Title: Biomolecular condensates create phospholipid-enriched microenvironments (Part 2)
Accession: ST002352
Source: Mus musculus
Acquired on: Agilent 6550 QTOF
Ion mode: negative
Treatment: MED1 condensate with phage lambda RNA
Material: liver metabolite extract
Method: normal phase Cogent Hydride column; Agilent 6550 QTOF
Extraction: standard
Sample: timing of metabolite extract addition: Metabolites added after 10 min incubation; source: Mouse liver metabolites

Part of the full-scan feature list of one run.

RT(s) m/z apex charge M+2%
148 405.021 4.6e4 1 -
149 342.001 7.7e4 - -
154 151.026 4.0e5 1 -
159 154.965 1.1e5 - -
159 325.174 5.7e4 - -
159 370.869 5.0e4 - -
160 232.926 2.2e6 - -
160 292.892 6.4e5 - -
160 310.902 4.0e5 - -
160 292.946 3.3e5 1 13
160 233.925 3.1e5 - -
160 234.923 2.4e5 - -
160 249.080 1.6e5 - -
160 293.892 1.4e5 - -
160 294.890 1.1e5 - -
160 332.174 1.0e5 2 -
160 311.902 8.1e4 - -
160 312.900 6.9e4 - -
160 283.264 6.6e4 - -
161 145.039 1.2e6 1 -
161 172.958 3.1e5 1 12
161 123.044 2.1e5 - -
161 145.540 1.3e5 - -
161 154.948 6.9e4 - -
161 246.941 6.1e4 - -
162 210.976 4.8e4 - -
164 190.966 5.8e4 - -
168 175.026 1.1e7 1 1
168 115.004 1.6e5 - -
168 174.017 5.4e4 - -
168 142.997 5.1e4 - -
170 351.052 1.8e5 1 -
170 87.009 1.4e5 - -
170 139.986 5.2e4 - -
171 274.951 2.5e5 1 -
171 256.940 7.8e4 1 -
172 359.043 6.9e4 - -
176 272.046 8.2e4 - -
177 273.043 1.9e5 1 -
181 89.025 9.4e6 1 1
